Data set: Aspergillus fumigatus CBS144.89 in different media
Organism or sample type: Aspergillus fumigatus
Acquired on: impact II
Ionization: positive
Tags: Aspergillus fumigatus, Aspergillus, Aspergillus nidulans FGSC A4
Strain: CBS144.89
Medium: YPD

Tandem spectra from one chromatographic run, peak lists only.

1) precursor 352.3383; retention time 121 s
350.2061 19
350.1755 24
349.1814 94
336.2018 51
310.2111 30
308.1949 18
297.1804 17
295.1620 27
289.1515 16
267.1315 20
244.0943 19
243.1104 16
230.1345 22
225.1213 18
221.1242 46
212.1242 20
209.1247 18
207.1089 26
196.0956 18
195.1178 25
194.1145 22
194.0896 17
191.1137 17
188.0659 17
183.1449 18
180.0982 17
176.1022 23
175.1158 29
173.1240 17
168.1001 17
164.1016 25
162.0846 16
156.0605 17
152.1017 100
148.1065 58
136.0715 18

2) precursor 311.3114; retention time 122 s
292.1624 9
266.1478 18
263.1360 5
217.1518 4
215.1349 8
197.1245 15
194.1133 37
193.1286 4
179.1132 6
175.1178 23
175.0822 5
173.1233 9
171.1440 7
170.1313 10
169.1287 100
156.0966 4
154.1534 5
152.0659 4
148.0707 6
133.0705 12
120.0756 5
116.0650 10

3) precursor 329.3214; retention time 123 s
231.1667 7
229.1510 14
219.1298 9
211.1400 5
187.1394 8
185.1597 9
184.1477 11
183.1445 100
174.1075 13
173.1238 10
169.0712 4
152.1018 8
142.1172 5
136.0701 5
120.0754 19
116.0653 6

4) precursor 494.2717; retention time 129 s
458.2503 17
440.2396 36
422.2289 28
411.2315 24
410.2284 100
407.1599 35
406.2334 13
392.2176 10
341.1695 21
327.1534 15
323.1587 16
315.1534 14
313.1740 41
305.1476 12
297.1425 41
295.1628 32
293.1473 55
280.1160 11
268.1347 10
267.1315 66
266.1554 12
265.1521 76
263.1727 13
263.1363 23
248.1459 21
231.1385 13
230.1350 98
229.1511 51
221.1247 11
219.1301 15
216.1191 14
215.1349 20
212.1242 19
196.1288 22
194.1133 13
164.1018 11

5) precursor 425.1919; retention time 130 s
425.1915 12
390.1733 22
389.1700 100
371.1589 7
343.1635 5
342.1519 5
341.1484 24
328.1375 10
311.1293 4
310.1266 22
306.1508 12
305.1475 76
293.1178 6
292.1156 32
265.1233 6
264.1204 37
263.1362 65
259.1411 10
246.1093 8
244.1142 5
244.0938 8
233.1179 8
232.1143 71
224.0879 9
216.1191 7
214.1033 31
213.1193 22
208.0925 33
198.0873 5
196.0924 19
183.1440 5
178.0817 6
166.0811 33
162.0861 9
120.0756 5
112.0699 13

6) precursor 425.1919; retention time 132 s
425.1928 11
390.1737 24
389.1703 100
371.1598 8
343.1630 7
342.1521 8
341.1483 41
328.1373 10
310.1268 17
306.1506 12
305.1478 70
292.1159 31
265.1231 8
264.1207 54
263.1364 60
259.1412 10
246.1092 12
244.1152 7
244.0937 10
233.1186 8
232.1144 70
229.1512 7
228.0982 6
224.0883 9
219.1088 10
216.1190 9
214.1034 25
213.1195 41
208.0928 31
198.0872 10
196.0925 16
183.1449 9
178.0817 7
166.0814 33
162.0865 8
112.0701 11

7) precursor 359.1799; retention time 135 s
345.1429 30
310.2105 11
295.1635 12
285.1780 9
261.1408 11
231.1459 9
228.0825 11
215.1347 46
213.1192 10
210.0865 19
202.1025 10
201.1188 17
200.0873 25
198.1079 13
197.1242 41
196.0711 14
185.1022 14
185.0513 25
183.1446 57
183.1080 19
180.0976 9
170.1124 11
170.0914 12
170.0765 12
170.0548 17
169.1284 12
168.0759 22
166.0822 9
164.0653 9
159.0939 11
158.0912 100
157.0556 9
148.0549 13
144.0751 13
130.0596 13
130.0444 13

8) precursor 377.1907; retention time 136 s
359.1795 29
313.1737 23
311.1581 19
297.1428 14
295.1630 42
285.1788 31
269.1471 11
259.1626 34
249.1565 12
233.1245 15
228.0832 41
225.1194 11
223.1405 16
218.0984 20
217.1509 17
216.1190 78
215.1349 35
213.1561 12
202.1030 49
200.1239 22
200.0875 100
198.1082 37
197.1239 20
182.0762 16
180.0974 11
169.1286 29
166.0815 11
164.1018 15
160.0914 13
158.1125 20
156.0605 23
150.0859 22
136.0700 23
132.0961 11
130.0807 14
114.0859 36

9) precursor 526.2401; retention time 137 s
487.2280 6
486.2239 9
439.2078 4
438.2030 5
345.1651 4
343.1639 6
327.1532 13
309.1433 5
300.1611 17
299.1579 100
297.1451 6
293.1477 6
283.1267 21
282.1497 4
281.1473 28
279.1319 12
271.1629 18
265.1161 6
264.1395 6
263.1365 31
255.1315 12
251.1358 14
235.1042 4
232.1140 9
230.1542 5
230.1354 5
229.1509 58
228.0831 16
213.1193 4
202.1024 5
200.0874 8
182.0765 5

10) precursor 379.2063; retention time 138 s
296.1662 8
295.1630 40
260.1657 7
259.1623 47
249.1567 9
244.1146 7
234.1295 7
217.1506 23
217.1224 11
216.1190 100
215.1351 4
213.1557 19
200.1236 7
200.0872 9
199.1113 5
198.1081 35
196.0923 8
182.1127 5
180.0973 14
171.1441 6
160.0917 19
156.0605 7
150.0861 25
136.0700 5
118.0810 4
115.0888 5
114.0857 55

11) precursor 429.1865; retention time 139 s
426.1873 10
390.1740 8
389.1702 10
345.1428 14
342.1517 11
341.1487 17
340.1645 12
309.1426 16
300.1169 23
291.1318 23
268.1338 7
267.1315 38
265.1230 14
264.1206 27
263.1363 19
256.1252 8
249.1205 15
245.1253 17
244.0938 8
235.1342 12
234.1301 92
229.1512 30
228.1191 10
221.1247 18
219.1092 10
216.1189 18
210.0839 7
208.0933 11
203.1141 8
200.0872 10
167.0844 9
166.0813 100
158.0873 85
130.0806 15
120.0759 15
116.0651 16

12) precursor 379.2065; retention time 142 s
325.1745 4
315.1454 6
296.1659 7
295.1632 42
260.1661 7
259.1625 47
249.1578 10
244.1149 7
234.1293 7
233.1248 5
217.1508 24
217.1230 10
216.1191 100
213.1559 20
200.1239 7
200.0875 7
198.1081 38
196.0921 7
182.1126 5
180.0972 14
173.1242 4
172.1280 5
171.1443 5
160.0915 19
156.0610 6
150.0860 24
136.0701 8
118.0810 5
114.0858 54
